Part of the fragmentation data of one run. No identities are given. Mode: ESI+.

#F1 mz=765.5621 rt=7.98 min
| m/z | rel. int. |
|---|---|
| 337.1182 | 2 |
| 449.3193 | 19 |
| 450.3227 | 5 |
| 451.3229 | 1 |
| 762.5046 | 1 |
| 762.5422 | 1 |
| 763.4919 | 1 |
| 763.5431 | 2 |
| 765.5618 | 100 |

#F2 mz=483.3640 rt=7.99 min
| m/z | rel. int. |
|---|---|
| 319.2317 | 8 |
| 427.3315 | 7 |
| 465.3184 | 6 |
| 480.2812 | 25 |
| 480.3705 | 22 |
| 481.2853 | 15 |
| 481.3503 | 42 |
| 483.3635 | 100 |

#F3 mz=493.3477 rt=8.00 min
| m/z | rel. int. |
|---|---|
| 133.0912 | 5 |
| 177.1163 | 2 |
| 211.1046 | 4 |
| 327.0844 | 3 |
| 337.1408 | 2 |
| 363.1817 | 2 |
| 383.1473 | 7 |
| 435.3467 | 2 |
| 439.2099 | 24 |
| 440.2112 | 5 |
| 441.2330 | 2 |
| 449.2726 | 2 |
| 449.3180 | 29 |
| 450.3252 | 16 |
| 451.3283 | 4 |
| 477.3694 | 2 |
| 490.3323 | 4 |
| 491.3502 | 42 |
| 493.3467 | 100 |

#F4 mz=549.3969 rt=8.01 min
| m/z | rel. int. |
|---|---|
| 337.1191 | 2 |
| 546.4262 | 32 |
| 547.3826 | 8 |
| 547.4274 | 9 |
| 549.3965 | 100 |

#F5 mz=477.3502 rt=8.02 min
| m/z | rel. int. |
|---|---|
| 135.1220 | 3 |
| 163.0838 | 3 |
| 251.0577 | 18 |
| 267.1712 | 2 |
| 307.1199 | 22 |
| 308.1277 | 3 |
| 363.1451 | 2 |
| 363.1866 | 15 |
| 364.1898 | 6 |
| 367.1585 | 2 |
| 419.2543 | 2 |
| 423.2105 | 3 |
| 459.3319 | 2 |
| 474.3427 | 5 |
| 475.3413 | 15 |
| 477.3521 | 100 |

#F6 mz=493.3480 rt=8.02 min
| m/z | rel. int. |
|---|---|
| 89.0630 | 3 |
| 133.0893 | 4 |
| 177.1197 | 2 |
| 383.1477 | 4 |
| 385.1555 | 2 |
| 411.2148 | 3 |
| 439.2118 | 10 |
| 440.2160 | 4 |
| 441.2272 | 4 |
| 449.3211 | 15 |
| 450.3236 | 10 |
| 450.3609 | 4 |
| 467.3236 | 2 |
| 490.3962 | 2 |
| 491.3536 | 49 |
| 493.3478 | 100 |

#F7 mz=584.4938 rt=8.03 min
| m/z | rel. int. |
|---|---|
| 83.0891 | 13 |
| 85.1049 | 14 |
| 89.0632 | 73 |
| 113.1351 | 12 |
| 117.0964 | 19 |
| 121.1057 | 11 |
| 123.1231 | 11 |
| 133.0908 | 100 |
| 134.0968 | 16 |
| 147.1078 | 14 |
| 165.0980 | 20 |
| 177.1188 | 85 |
| 197.2353 | 21 |
| 221.1503 | 20 |
| 267.1671 | 33 |
| 289.2685 | 22 |
| 317.1848 | 24 |
| 371.2393 | 27 |
| 395.2252 | 23 |
| 517.3526 | 11 |
| 531.2528 | 17 |
| 561.3651 | 11 |
| 567.4641 | 38 |
| 581.3220 | 34 |
| 581.3908 | 46 |
| 582.4005 | 63 |
| 582.8939 | 22 |
| 584.4997 | 24 |

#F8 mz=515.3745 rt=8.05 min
| m/z | rel. int. |
|---|---|
| 321.2510 | 1 |
| 355.2306 | 1 |
| 371.2556 | 1 |
| 397.3105 | 2 |
| 449.3130 | 1 |
| 477.3511 | 27 |
| 478.3567 | 3 |
| 479.3480 | 1 |
| 512.3738 | 2 |
| 512.4054 | 2 |
| 513.3810 | 11 |
| 513.4558 | 1 |
| 515.3768 | 100 |

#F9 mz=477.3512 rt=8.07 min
| m/z | rel. int. |
|---|---|
| 95.0885 | 2 |
| 163.0794 | 2 |
| 175.1542 | 1 |
| 251.0551 | 7 |
| 252.0605 | 2 |
| 307.1216 | 11 |
| 308.1272 | 2 |
| 363.1846 | 11 |
| 364.1869 | 3 |
| 419.2499 | 1 |
| 443.3676 | 3 |
| 474.3426 | 1 |
| 475.3256 | 8 |
| 475.3535 | 9 |
| 477.3518 | 100 |

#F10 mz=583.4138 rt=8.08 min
| m/z | rel. int. |
|---|---|
| 83.0901 | 1 |
| 85.1042 | 1 |
| 87.0476 | 1 |
| 89.0638 | 3 |
| 117.0954 | 2 |
| 133.0909 | 5 |
| 135.1233 | 1 |
| 175.1412 | 1 |
| 177.1188 | 4 |
| 221.1475 | 1 |
| 255.1681 | 1 |
| 267.1682 | 2 |
| 317.1837 | 1 |
| 337.1165 | 1 |
| 371.2376 | 1 |
| 389.2628 | 1 |
| 395.2152 | 1 |
| 505.3580 | 1 |
| 523.4429 | 1 |
| 531.2589 | 1 |
| 567.4706 | 1 |
| 580.4007 | 2 |
| 580.8907 | 1 |
| 580.9222 | 1 |
| 581.3227 | 2 |
| 581.4013 | 3 |
| 581.4358 | 2 |
| 581.9025 | 1 |
| 583.4160 | 100 |

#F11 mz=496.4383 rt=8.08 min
| m/z | rel. int. |
|---|---|
| 85.1037 | 5 |
| 89.0625 | 16 |
| 97.1046 | 4 |
| 121.0693 | 5 |
| 133.0918 | 11 |
| 177.1178 | 8 |
| 269.1443 | 11 |
| 283.1865 | 7 |
| 329.0969 | 6 |
| 365.2071 | 33 |
| 366.2104 | 11 |
| 377.3335 | 4 |
| 383.1476 | 5 |
| 385.1621 | 47 |
| 386.1677 | 6 |
| 393.2010 | 12 |
| 439.2109 | 9 |
| 441.2275 | 100 |
| 442.2284 | 24 |
| 443.2334 | 4 |
| 479.4072 | 4 |
| 493.3489 | 38 |
| 494.3514 | 21 |

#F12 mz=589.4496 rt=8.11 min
| m/z | rel. int. |
|---|---|
| 95.0887 | 1 |
| 133.0917 | 1 |
| 165.0981 | 1 |
| 177.1176 | 1 |
| 233.0837 | 1 |
| 277.2252 | 1 |
| 283.2759 | 1 |
| 293.1829 | 1 |
| 317.1790 | 3 |
| 318.1855 | 1 |
| 337.1172 | 1 |
| 411.3729 | 1 |
| 461.3165 | 1 |
| 519.2794 | 2 |
| 545.3854 | 1 |
| 586.3879 | 2 |
| 586.4240 | 2 |
| 587.4247 | 8 |
| 587.9310 | 2 |
| 589.4500 | 100 |

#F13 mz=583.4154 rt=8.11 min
| m/z | rel. int. |
|---|---|
| 89.0610 | 1 |
| 117.0946 | 1 |
| 175.1402 | 1 |
| 267.1709 | 1 |
| 317.1830 | 1 |
| 389.2686 | 1 |
| 563.3970 | 1 |
| 580.4043 | 1 |
| 580.8984 | 1 |
| 581.3185 | 1 |
| 581.4105 | 2 |
| 583.4158 | 100 |

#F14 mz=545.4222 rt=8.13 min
| m/z | rel. int. |
|---|---|
| 121.0669 | 1 |
| 165.0972 | 1 |
| 233.0888 | 1 |
| 249.1558 | 1 |
| 275.1713 | 1 |
| 321.2488 | 1 |
| 337.1183 | 4 |
| 338.1229 | 1 |
| 479.3615 | 1 |
| 542.3910 | 1 |
| 542.4297 | 1 |
| 543.3470 | 4 |
| 543.3966 | 4 |
| 545.4225 | 100 |

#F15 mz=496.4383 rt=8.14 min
| m/z | rel. int. |
|---|---|
| 89.0608 | 11 |
| 133.0906 | 21 |
| 137.1406 | 9 |
| 139.0819 | 8 |
| 158.9705 | 9 |
| 175.1537 | 8 |
| 177.1194 | 13 |
| 191.1118 | 12 |
| 269.1460 | 16 |
| 295.2361 | 10 |
| 329.0959 | 9 |
| 365.2048 | 31 |
| 385.1648 | 46 |
| 395.2284 | 8 |
| 441.2254 | 100 |
| 442.2294 | 16 |
| 477.3398 | 8 |
| 493.3033 | 14 |
| 493.3495 | 65 |
| 494.3577 | 53 |

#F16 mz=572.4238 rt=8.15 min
| m/z | rel. int. |
|---|---|
| 99.0859 | 6 |
| 117.0948 | 14 |
| 175.1404 | 10 |
| 209.1212 | 5 |
| 233.1829 | 9 |
| 255.1674 | 5 |
| 261.1219 | 13 |
| 313.2088 | 12 |
| 331.2185 | 9 |
| 337.1176 | 15 |
| 365.1491 | 15 |
| 371.2578 | 7 |
| 389.2664 | 19 |
| 390.2735 | 7 |
| 429.2951 | 6 |
| 447.3125 | 21 |
| 487.3556 | 5 |
| 505.3517 | 17 |
| 517.2733 | 6 |
| 563.4011 | 13 |
| 569.4182 | 100 |
| 569.8773 | 6 |
| 570.3536 | 8 |
| 570.4213 | 35 |
| 572.4308 | 18 |

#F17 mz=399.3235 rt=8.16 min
| m/z | rel. int. |
|---|---|
| 95.0890 | 3 |
| 163.0838 | 4 |
| 337.1161 | 3 |
| 397.3078 | 10 |
| 397.3450 | 6 |
| 399.3240 | 100 |

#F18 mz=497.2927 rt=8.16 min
| m/z | rel. int. |
|---|---|
| 93.0744 | 2 |
| 121.1049 | 2 |
| 123.0859 | 2 |
| 139.0810 | 2 |
| 249.2361 | 2 |
| 269.1492 | 3 |
| 277.2276 | 3 |
| 295.1626 | 2 |
| 329.0950 | 3 |
| 385.1590 | 16 |
| 386.1710 | 4 |
| 441.2236 | 44 |
| 442.2308 | 11 |
| 443.2347 | 3 |
| 453.3518 | 2 |
| 494.3514 | 6 |
| 495.2705 | 4 |
| 495.3628 | 12 |
| 497.2906 | 100 |

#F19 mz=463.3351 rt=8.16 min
| m/z | rel. int. |
|---|---|
| 461.3412 | 77 |
| 463.3350 | 100 |

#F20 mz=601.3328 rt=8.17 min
| m/z | rel. int. |
|---|---|
| 177.0367 | 3 |
| 179.0748 | 15 |
| 259.0445 | 18 |
| 315.1087 | 42 |
| 316.1131 | 6 |
| 443.1972 | 5 |
| 445.2105 | 2 |
| 471.1921 | 10 |
| 472.1981 | 3 |
| 499.2612 | 12 |
| 500.2658 | 3 |
| 501.2766 | 5 |
| 527.2575 | 16 |
| 528.2601 | 5 |
| 545.2685 | 17 |
| 546.2713 | 6 |
| 601.3333 | 100 |

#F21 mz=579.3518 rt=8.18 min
| m/z | rel. int. |
|---|---|
| 153.0012 | 8 |
| 162.9856 | 10 |
| 180.9970 | 48 |
| 199.0082 | 9 |
| 216.9977 | 8 |
| 219.0133 | 8 |
| 235.0097 | 38 |
| 237.0609 | 9 |
| 244.9936 | 22 |
| 263.0049 | 100 |
| 264.0097 | 9 |
| 275.0768 | 4 |
| 293.1257 | 4 |
| 319.0697 | 14 |
| 375.1341 | 6 |
| 393.1446 | 5 |
| 449.2094 | 7 |
| 577.4274 | 6 |

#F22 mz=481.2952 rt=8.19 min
| m/z | rel. int. |
|---|---|
| 109.1033 | 3 |
| 425.2313 | 13 |
| 443.3621 | 4 |
| 478.3524 | 4 |
| 479.2777 | 6 |
| 479.3578 | 16 |
| 481.2954 | 100 |

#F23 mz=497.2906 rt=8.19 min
| m/z | rel. int. |
|---|---|
| 107.0920 | 5 |
| 158.9719 | 6 |
| 277.2249 | 10 |
| 337.1240 | 5 |
| 441.2287 | 33 |
| 442.2351 | 7 |
| 457.3420 | 6 |
| 481.3587 | 5 |
| 494.3529 | 10 |
| 495.2960 | 12 |
| 495.3585 | 50 |
| 497.2935 | 100 |

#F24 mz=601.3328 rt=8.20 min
| m/z | rel. int. |
|---|---|
| 177.0356 | 3 |
| 179.0750 | 13 |
| 259.0441 | 16 |
| 315.1087 | 40 |
| 316.1125 | 6 |
| 427.1987 | 2 |
| 443.1974 | 4 |
| 445.2112 | 2 |
| 471.1932 | 10 |
| 472.1966 | 3 |
| 499.2613 | 12 |
| 500.2639 | 3 |
| 501.2757 | 5 |
| 527.2569 | 16 |
| 528.2606 | 4 |
| 545.2684 | 17 |
| 546.2710 | 5 |
| 601.3327 | 100 |

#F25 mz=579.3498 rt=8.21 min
| m/z | rel. int. |
|---|---|
| 153.0006 | 9 |
| 162.9855 | 8 |
| 180.9967 | 51 |
| 199.0080 | 9 |
| 216.9982 | 8 |
| 219.0136 | 9 |
| 235.0093 | 36 |
| 237.0615 | 8 |
| 244.9944 | 21 |
| 263.0052 | 100 |
| 264.0088 | 10 |
| 319.0702 | 15 |
| 375.1349 | 5 |
| 393.1450 | 5 |
| 449.2098 | 7 |

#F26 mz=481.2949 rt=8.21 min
| m/z | rel. int. |
|---|---|
| 425.2299 | 9 |
| 426.2337 | 4 |
| 443.3497 | 2 |
| 478.3472 | 3 |
| 479.2977 | 4 |
| 479.3371 | 7 |
| 481.2952 | 100 |

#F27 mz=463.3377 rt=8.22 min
| m/z | rel. int. |
|---|---|
| 121.1064 | 3 |
| 165.0983 | 4 |
| 199.0294 | 4 |
| 460.3277 | 5 |
| 461.3391 | 35 |
| 463.3362 | 100 |

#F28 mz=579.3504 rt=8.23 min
| m/z | rel. int. |
|---|---|
| 153.0000 | 8 |
| 162.9854 | 10 |
| 180.9966 | 48 |
| 199.0082 | 9 |
| 216.9979 | 9 |
| 219.0127 | 10 |
| 235.0090 | 43 |
| 237.0622 | 9 |
| 244.9937 | 21 |
| 263.0052 | 100 |
| 264.0089 | 9 |
| 291.0747 | 5 |
| 319.0705 | 14 |
| 375.1343 | 5 |
| 393.1470 | 6 |
| 449.2117 | 6 |

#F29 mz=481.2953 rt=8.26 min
| m/z | rel. int. |
|---|---|
| 367.1576 | 6 |
| 423.2127 | 25 |
| 424.2205 | 4 |
| 425.2252 | 7 |
| 439.3346 | 5 |
| 443.3207 | 5 |
| 465.3474 | 5 |
| 478.3513 | 5 |
| 479.2809 | 71 |
| 479.3416 | 23 |
| 479.4218 | 4 |
| 481.2938 | 100 |

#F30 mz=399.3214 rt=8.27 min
| m/z | rel. int. |
|---|---|
| 337.1176 | 7 |
| 397.2754 | 6 |
| 397.3099 | 11 |
| 399.3217 | 100 |

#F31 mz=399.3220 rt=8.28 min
| m/z | rel. int. |
|---|---|
| 105.0337 | 3 |
| 337.1179 | 3 |
| 397.3045 | 16 |
| 399.3232 | 100 |

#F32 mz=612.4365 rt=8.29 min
| m/z | rel. int. |
|---|---|
| 175.1387 | 1 |
| 179.0765 | 1 |
| 180.9951 | 2 |
| 259.0472 | 1 |
| 269.1506 | 2 |
| 275.0397 | 1 |
| 287.1139 | 1 |
| 315.1090 | 1 |
| 315.1734 | 1 |
| 317.1848 | 7 |
| 318.1861 | 2 |
| 365.1512 | 1 |
| 389.1843 | 1 |
| 431.1230 | 1 |
| 487.1831 | 1 |
| 561.2624 | 1 |
| 576.4033 | 1 |
| 608.9148 | 1 |
| 609.3785 | 5 |
| 609.4278 | 7 |
| 609.8730 | 2 |
| 609.9321 | 4 |
| 610.2924 | 1 |
| 610.4130 | 3 |
| 610.9226 | 1 |
| 612.4359 | 100 |

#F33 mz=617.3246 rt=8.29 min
| m/z | rel. int. |
|---|---|
| 177.0336 | 2 |
| 179.0742 | 8 |
| 195.0700 | 3 |
| 259.0437 | 10 |
| 269.1461 | 19 |
| 270.1514 | 3 |
| 275.0434 | 5 |
| 315.1099 | 18 |
| 316.1083 | 3 |
| 317.1833 | 18 |
| 318.1905 | 4 |
| 331.1019 | 8 |
| 333.1203 | 4 |
| 351.1543 | 3 |
| 375.0605 | 3 |
| 389.1834 | 9 |
| 390.1905 | 2 |
| 393.9834 | 5 |
| 413.9901 | 3 |
| 431.1229 | 7 |
| 455.9983 | 3 |
| 476.0054 | 4 |
| 478.0044 | 8 |
| 487.1913 | 6 |
| 488.1856 | 3 |
| 515.2610 | 2 |
| 540.0247 | 16 |
| 543.2512 | 4 |
| 558.0339 | 3 |
| 561.2650 | 16 |
| 562.2662 | 5 |
| 613.4442 | 7 |
| 613.9402 | 12 |
| 614.4530 | 19 |
| 615.4525 | 24 |
| 617.3282 | 100 |

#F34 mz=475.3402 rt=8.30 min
| m/z | rel. int. |
|---|---|
| 251.0567 | 12 |
| 307.1191 | 12 |
| 363.1843 | 9 |
| 423.2162 | 10 |
| 472.3487 | 6 |
| 472.3881 | 13 |
| 473.3427 | 14 |
| 475.3389 | 100 |

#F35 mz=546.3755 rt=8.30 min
| m/z | rel. int. |
|---|---|
| 227.1389 | 4 |
| 233.1234 | 6 |
| 245.1469 | 3 |
| 279.1286 | 13 |
| 333.2580 | 4 |
| 337.1179 | 16 |
| 338.1214 | 4 |
| 392.2967 | 3 |
| 503.3322 | 6 |
| 543.3653 | 15 |
| 543.4083 | 21 |
| 544.4033 | 11 |
| 546.3757 | 100 |

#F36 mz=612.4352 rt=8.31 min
| m/z | rel. int. |
|---|---|
| 117.0953 | 1 |
| 167.0725 | 1 |
| 175.1385 | 1 |
| 179.0735 | 1 |
| 180.9959 | 1 |
| 267.1628 | 1 |
| 269.1422 | 2 |
| 315.1076 | 1 |
| 317.1862 | 3 |
| 331.1045 | 1 |
| 389.1813 | 1 |
| 543.2550 | 1 |
| 561.2645 | 1 |
| 609.3646 | 2 |
| 609.4340 | 5 |
| 609.8690 | 1 |
| 609.9238 | 3 |
| 610.3672 | 1 |
| 610.4167 | 2 |
| 610.4501 | 2 |
| 610.9311 | 1 |
| 612.4354 | 100 |

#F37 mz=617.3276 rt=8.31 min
| m/z | rel. int. |
|---|---|
| 167.0746 | 4 |
| 179.0764 | 11 |
| 195.0718 | 4 |
| 259.0428 | 10 |
| 269.1460 | 20 |
| 270.1496 | 3 |
| 275.0381 | 5 |
| 315.1084 | 29 |
| 316.1114 | 4 |
| 317.1842 | 22 |
| 318.1865 | 4 |
| 319.2014 | 2 |
| 331.1032 | 5 |
| 333.1162 | 4 |
| 351.1550 | 5 |
| 389.1861 | 13 |
| 390.1848 | 2 |
| 393.9889 | 3 |
| 413.9919 | 3 |
| 415.9878 | 3 |
| 431.1259 | 2 |
| 476.0082 | 3 |
| 478.0062 | 6 |
| 487.1833 | 5 |
| 488.1909 | 2 |
| 515.2518 | 3 |
| 540.0261 | 12 |
| 543.2538 | 6 |
| 558.0345 | 6 |
| 561.2629 | 15 |
| 562.2621 | 3 |
| 613.4438 | 5 |
| 613.9396 | 21 |
| 614.4498 | 22 |
| 615.4506 | 24 |
| 617.3275 | 100 |

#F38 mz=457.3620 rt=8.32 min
| m/z | rel. int. |
|---|---|
| 109.1032 | 5 |
| 161.1391 | 5 |
| 436.3420 | 7 |
| 437.3654 | 5 |
| 455.3572 | 28 |
| 457.3661 | 100 |

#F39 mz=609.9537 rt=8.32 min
| m/z | rel. int. |
|---|---|
| 117.0945 | 33 |
| 157.1102 | 13 |
| 175.1398 | 21 |
| 209.0670 | 29 |
| 215.1353 | 15 |
| 233.1858 | 14 |
| 265.1249 | 10 |
| 267.1681 | 20 |
| 283.2751 | 15 |
| 317.1869 | 16 |
| 331.2227 | 9 |
| 389.2627 | 13 |
| 417.2613 | 12 |
| 505.3373 | 10 |
| 567.3806 | 12 |
| 576.4024 | 10 |
| 606.4033 | 11 |
| 607.3491 | 12 |
| 607.4388 | 100 |
| 607.8909 | 14 |
| 608.4343 | 51 |

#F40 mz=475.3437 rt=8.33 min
| m/z | rel. int. |
|---|---|
| 121.1064 | 21 |
| 133.1039 | 23 |
| 195.0690 | 28 |
| 251.0557 | 69 |
| 252.0580 | 29 |
| 307.1254 | 82 |
| 347.2645 | 40 |
| 363.1805 | 52 |
| 364.1902 | 47 |
| 397.3683 | 25 |
| 439.3367 | 47 |
| 472.2980 | 25 |
| 472.3774 | 56 |
| 473.3453 | 100 |

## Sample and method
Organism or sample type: Homo sapiens
Acquired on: impact
Preparation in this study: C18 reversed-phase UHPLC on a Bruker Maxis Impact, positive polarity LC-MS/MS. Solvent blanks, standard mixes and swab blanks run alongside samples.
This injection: method: C18 RP-UHPLC, positive mode, Bruker Maxis Impact; material: Stool
Data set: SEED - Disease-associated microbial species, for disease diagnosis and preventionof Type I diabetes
